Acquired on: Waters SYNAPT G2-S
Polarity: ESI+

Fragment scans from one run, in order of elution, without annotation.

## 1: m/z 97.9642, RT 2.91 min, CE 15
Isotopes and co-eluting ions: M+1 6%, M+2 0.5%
very strong:
66.928

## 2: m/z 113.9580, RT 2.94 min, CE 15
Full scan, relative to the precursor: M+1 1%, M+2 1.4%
very strong:
53.222	62.125	77.290	80.498
strong:
77.254	102.261

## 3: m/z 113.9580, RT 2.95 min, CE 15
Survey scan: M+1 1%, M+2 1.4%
very strong:
72.933

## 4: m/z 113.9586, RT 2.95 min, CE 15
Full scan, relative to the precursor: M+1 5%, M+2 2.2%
very strong:
80.594	96.721

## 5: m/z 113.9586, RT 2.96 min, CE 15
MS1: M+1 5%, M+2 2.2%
very strong:
113.955

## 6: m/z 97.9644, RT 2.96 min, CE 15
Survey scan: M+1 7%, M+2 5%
very strong:
90.103

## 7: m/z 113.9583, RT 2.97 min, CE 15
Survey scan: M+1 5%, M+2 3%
very strong:
88.207	95.150	101.689	102.844	104.720	112.203	112.359
strong:
83.145

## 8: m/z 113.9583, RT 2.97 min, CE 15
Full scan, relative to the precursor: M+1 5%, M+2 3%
very strong:
113.960

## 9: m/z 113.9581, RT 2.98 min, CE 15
very strong:
53.708	71.901	96.110

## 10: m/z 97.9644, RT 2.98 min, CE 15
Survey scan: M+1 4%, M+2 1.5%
very strong:
74.192
strong:
50.042

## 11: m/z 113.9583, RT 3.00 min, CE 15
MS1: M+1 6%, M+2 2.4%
very strong:
92.486
strong:
90.197	113.960

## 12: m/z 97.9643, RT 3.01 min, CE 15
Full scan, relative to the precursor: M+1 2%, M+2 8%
very strong:
52.123	89.183	89.962

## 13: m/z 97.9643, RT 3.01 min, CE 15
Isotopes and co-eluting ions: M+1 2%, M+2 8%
very strong:
74.786

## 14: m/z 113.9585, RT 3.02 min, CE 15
very strong:
113.959

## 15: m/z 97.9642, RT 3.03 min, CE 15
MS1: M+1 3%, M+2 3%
very strong:
50.377	61.260
strong:
89.214	93.780

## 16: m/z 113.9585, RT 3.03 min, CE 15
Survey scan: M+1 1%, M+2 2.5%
very strong:
58.600	71.221

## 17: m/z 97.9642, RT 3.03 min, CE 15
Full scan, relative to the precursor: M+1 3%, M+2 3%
very strong:
69.067	70.178

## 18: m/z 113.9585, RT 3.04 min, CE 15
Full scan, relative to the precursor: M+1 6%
very strong:
89.527	90.096	104.932
strong:
51.308	69.161	80.418	81.730	110.186

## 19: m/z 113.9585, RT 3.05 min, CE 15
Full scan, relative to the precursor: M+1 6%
very strong:
82.346

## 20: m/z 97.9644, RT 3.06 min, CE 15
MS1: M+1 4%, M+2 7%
very strong:
52.181	81.768
strong:
56.378	87.033

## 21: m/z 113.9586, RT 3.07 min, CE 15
very strong:
50.230	61.615	70.163	98.554

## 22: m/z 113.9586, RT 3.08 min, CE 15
very strong:
72.084	100.041

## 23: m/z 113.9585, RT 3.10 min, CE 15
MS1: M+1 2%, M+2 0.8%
very strong:
66.244	101.377

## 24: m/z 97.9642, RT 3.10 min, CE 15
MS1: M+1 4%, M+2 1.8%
very strong:
95.359

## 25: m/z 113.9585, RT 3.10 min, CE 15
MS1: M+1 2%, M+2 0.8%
very strong:
72.934

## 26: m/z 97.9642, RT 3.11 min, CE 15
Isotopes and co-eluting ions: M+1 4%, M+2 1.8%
very strong:
70.570

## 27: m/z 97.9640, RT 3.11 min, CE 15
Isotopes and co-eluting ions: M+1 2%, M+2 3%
very strong:
52.016

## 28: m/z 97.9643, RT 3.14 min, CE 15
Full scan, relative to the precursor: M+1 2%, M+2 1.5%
very strong:
87.306
strong:
66.710	77.440

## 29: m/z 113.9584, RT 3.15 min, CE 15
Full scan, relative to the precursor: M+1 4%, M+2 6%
very strong:
84.252

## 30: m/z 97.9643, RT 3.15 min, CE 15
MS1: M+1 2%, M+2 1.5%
very strong:
50.181
